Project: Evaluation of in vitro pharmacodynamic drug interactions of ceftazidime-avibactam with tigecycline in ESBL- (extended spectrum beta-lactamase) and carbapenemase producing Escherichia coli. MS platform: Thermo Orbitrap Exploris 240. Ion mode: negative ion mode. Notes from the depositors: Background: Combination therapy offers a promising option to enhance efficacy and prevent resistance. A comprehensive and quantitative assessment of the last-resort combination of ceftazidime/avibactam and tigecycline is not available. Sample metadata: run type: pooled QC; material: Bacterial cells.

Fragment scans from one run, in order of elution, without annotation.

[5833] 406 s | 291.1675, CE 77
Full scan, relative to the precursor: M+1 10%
MZ: 61.9895, 63.7101, 147.0906, 157.1589, 165.4516, 205.3641
I(rel): 100, 90, 90, 97, 97, 93

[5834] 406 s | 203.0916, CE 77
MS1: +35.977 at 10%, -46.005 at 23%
MZ: 59.0139, 63.9899, 74.4937, 77.6904, 90.5347, 121.0887
I(rel): 51, 8, 8, 10, 9, 100

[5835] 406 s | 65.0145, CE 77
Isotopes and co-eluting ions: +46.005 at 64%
MZ: 65.0146
I(rel): 100

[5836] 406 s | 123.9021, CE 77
MZ: 43.0942, 43.6922, 72.8353, 80.2664, 123.9022
I(rel): 10, 9, 11, 9, 100

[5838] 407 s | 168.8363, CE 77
MZ: 56.9164, 105.0419, 168.8364
I(rel): 3, 3, 100

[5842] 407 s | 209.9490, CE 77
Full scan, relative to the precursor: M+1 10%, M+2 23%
MZ: 51.2830, 61.9884, 113.8164, 122.1798, 137.9306, 209.9504
I(rel): 7, 100, 9, 8, 8, 12

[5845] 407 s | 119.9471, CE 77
MZ: 42.6291, 47.1387, 48.6755, 57.0641, 59.2824, 60.5437, 61.9884, 66.7779, 87.5750
I(rel): 8, 7, 7, 8, 7, 7, 100, 7, 8

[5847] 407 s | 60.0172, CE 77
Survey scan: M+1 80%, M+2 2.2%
MZ: 60.0173
I(rel): 100

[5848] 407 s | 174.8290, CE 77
MZ: 40.9201, 51.3519, 59.5762, 114.1614, 174.8288
I(rel): 7, 6, 7, 7, 100

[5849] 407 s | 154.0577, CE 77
MZ: 47.9995, 154.0578
I(rel): 100, 5

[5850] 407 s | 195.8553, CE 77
MZ: 61.9884, 72.8831, 98.4865, 137.5985, 147.4729
I(rel): 100, 5, 4, 4, 5

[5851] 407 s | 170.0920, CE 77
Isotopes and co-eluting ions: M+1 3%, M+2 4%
MZ: 72.0095, 134.8659, 153.0656, 170.0929
I(rel): 41, 15, 100, 35

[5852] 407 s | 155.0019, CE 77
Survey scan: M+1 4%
MZ: 51.6054, 57.0110, 60.6106, 61.4725, 71.9663, 95.8946, 144.3570
I(rel): 90, 99, 94, 85, 100, 92, 96

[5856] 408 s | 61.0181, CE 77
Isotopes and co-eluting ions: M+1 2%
MZ: 61.0181
I(rel): 100

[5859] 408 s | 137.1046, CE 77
MZ: 93.0343, 99.9260, 106.9446, 137.1047
I(rel): 3, 5, 3, 100

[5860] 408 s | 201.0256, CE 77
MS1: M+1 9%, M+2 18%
MZ: 53.2904, 59.0139, 59.3317, 59.5118, 61.9884, 62.3495, 100.4275
I(rel): 4, 100, 4, 4, 12, 4, 5

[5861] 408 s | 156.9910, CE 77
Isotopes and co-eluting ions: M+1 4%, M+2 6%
MZ: 50.7335, 59.0138, 76.8484, 136.2121
I(rel): 7, 100, 9, 7

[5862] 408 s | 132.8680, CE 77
MZ: 78.0647, 84.8248, 108.6452, 132.8680
I(rel): 3, 3, 2, 100

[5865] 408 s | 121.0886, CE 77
MZ: 121.0299, 121.0666, 121.0887
I(rel): 2, 1, 100

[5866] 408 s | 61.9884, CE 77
MZ: 45.9935, 61.9885
I(rel): 7, 100

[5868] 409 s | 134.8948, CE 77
MZ: 68.8838, 99.9257, 134.8948
I(rel): 2, 12, 100

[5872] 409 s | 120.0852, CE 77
MZ: 48.4657, 61.9885, 120.0854
I(rel): 6, 64, 100

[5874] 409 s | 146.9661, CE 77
MZ: 61.9885
I(rel): 100

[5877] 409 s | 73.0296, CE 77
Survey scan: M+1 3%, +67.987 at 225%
MZ: 44.4595, 73.0296
I(rel): 4, 100

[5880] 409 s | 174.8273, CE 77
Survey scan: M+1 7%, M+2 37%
MZ: 40.2672, 40.3126, 43.3789, 48.0022, 52.3516, 174.8285
I(rel): 8, 7, 8, 7, 8, 100

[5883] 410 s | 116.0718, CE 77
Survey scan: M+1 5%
MZ: 116.0719, 116.0929
I(rel): 100, 1

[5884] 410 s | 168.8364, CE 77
MZ: 47.9580, 72.9315, 86.9304, 168.8365
I(rel): 3, 4, 4, 100

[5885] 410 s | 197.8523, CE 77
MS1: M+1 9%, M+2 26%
MZ: 55.5318, 58.0911, 61.9885, 90.6892, 112.5103, 116.0723, 123.5638
I(rel): 5, 4, 100, 5, 5, 23, 4

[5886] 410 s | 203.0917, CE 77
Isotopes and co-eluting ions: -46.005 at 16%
MZ: 59.0140, 67.8983, 89.9433, 121.0888, 181.2032
I(rel): 24, 6, 7, 100, 8

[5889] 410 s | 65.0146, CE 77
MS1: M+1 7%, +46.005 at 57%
MZ: 41.8489, 65.0146
I(rel): 5, 100

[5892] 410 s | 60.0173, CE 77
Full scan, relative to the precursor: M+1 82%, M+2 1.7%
MZ: 60.0173
I(rel): 100

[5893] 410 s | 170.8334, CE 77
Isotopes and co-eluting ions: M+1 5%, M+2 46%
MZ: 40.8109, 44.5448, 49.0414, 50.7738, 62.5100, 76.8731, 119.6093, 126.2084, 170.8334
I(rel): 3, 3, 3, 3, 3, 3, 3, 3, 100

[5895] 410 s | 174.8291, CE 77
MZ: 40.6938, 42.9203, 56.2398, 66.4041, 92.2384, 174.8286
I(rel): 8, 7, 7, 7, 7, 100

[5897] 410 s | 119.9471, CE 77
MZ: 61.9884, 104.9063
I(rel): 100, 7

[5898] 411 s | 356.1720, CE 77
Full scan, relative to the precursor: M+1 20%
MZ: 61.9812, 62.0811, 70.9195, 81.8776
I(rel): 78, 82, 100, 84

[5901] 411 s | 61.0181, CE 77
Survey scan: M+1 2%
MZ: 61.0181
I(rel): 100

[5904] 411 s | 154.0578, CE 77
MZ: 43.8026, 47.4204, 47.9995, 135.5656
I(rel): 5, 5, 100, 4

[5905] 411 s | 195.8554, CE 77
MZ: 61.9885, 66.2997, 93.9480, 112.4459, 127.2488, 144.5591
I(rel): 100, 7, 6, 6, 7, 7

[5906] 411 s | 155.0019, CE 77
MZ: 45.6998, 46.6067, 54.4718, 69.2792, 70.9488, 76.3834, 108.9647
I(rel): 86, 84, 88, 99, 89, 100, 94

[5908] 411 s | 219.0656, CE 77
MZ: 121.0886, 171.8861, 180.1115, 204.0823
I(rel): 100, 15, 16, 18

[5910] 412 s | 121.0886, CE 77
MZ: 121.0300, 121.0590, 121.0887, 121.1120, 121.1250
I(rel): 2, 1, 100, 1, 1

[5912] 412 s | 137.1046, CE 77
MZ: 99.9262, 116.0274, 137.1047
I(rel): 8, 2, 100

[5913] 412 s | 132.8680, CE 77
MZ: 65.0889, 76.0652, 132.8680
I(rel): 3, 3, 100

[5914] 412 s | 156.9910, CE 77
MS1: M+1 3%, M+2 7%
MZ: 59.0139, 73.0320
I(rel): 100, 7

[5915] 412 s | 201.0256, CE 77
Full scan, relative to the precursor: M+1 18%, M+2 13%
MZ: 59.0139, 61.9885, 157.0351, 201.0273
I(rel): 100, 10, 6, 6

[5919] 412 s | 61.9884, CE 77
MZ: 45.9935, 61.9884
I(rel): 7, 100

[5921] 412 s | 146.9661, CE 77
MZ: 61.9885
I(rel): 100

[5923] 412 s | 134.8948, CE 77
MZ: 49.0032, 99.9260, 134.8949
I(rel): 1, 15, 100

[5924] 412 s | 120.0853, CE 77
MZ: 61.9884, 62.1733, 80.3035, 104.2526, 120.0853
I(rel): 50, 3, 3, 3, 100

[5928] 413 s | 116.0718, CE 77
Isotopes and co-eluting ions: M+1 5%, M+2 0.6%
MZ: 116.0719, 116.0937, 116.1057
I(rel): 100, 1, 1

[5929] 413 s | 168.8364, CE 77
MZ: 76.0525, 85.8864, 137.0995, 168.8364
I(rel): 5, 5, 6, 100

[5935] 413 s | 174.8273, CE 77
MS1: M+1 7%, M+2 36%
MZ: 43.3512, 64.7841, 73.7269, 85.2756, 114.0748, 174.8288
I(rel): 8, 8, 8, 8, 9, 100

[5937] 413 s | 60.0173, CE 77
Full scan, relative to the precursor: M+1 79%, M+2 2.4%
MZ: 60.0173
I(rel): 100

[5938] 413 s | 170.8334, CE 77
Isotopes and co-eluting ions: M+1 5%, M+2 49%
MZ: 53.9401, 54.6528, 170.8336
I(rel): 3, 3, 100

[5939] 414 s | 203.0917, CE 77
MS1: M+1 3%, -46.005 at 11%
MZ: 59.0140, 69.9298, 121.0886
I(rel): 16, 4, 100

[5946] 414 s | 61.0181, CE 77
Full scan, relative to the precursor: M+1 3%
MZ: 61.0181
I(rel): 100

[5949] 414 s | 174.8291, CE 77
MZ: 41.2055, 50.2625, 74.5328, 89.8945, 153.8484, 174.8284
I(rel): 8, 9, 8, 8, 8, 100

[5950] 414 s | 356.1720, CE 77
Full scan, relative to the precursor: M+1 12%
MZ: 56.9616, 73.0657, 133.9343, 138.0439, 269.1120
I(rel): 86, 99, 85, 100, 90

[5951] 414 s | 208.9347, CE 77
MZ: 53.8204, 66.7733, 82.6277, 83.8989, 85.4924, 88.6376
I(rel): 86, 82, 88, 87, 90, 100

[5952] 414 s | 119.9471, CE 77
MZ: 61.9885
I(rel): 100
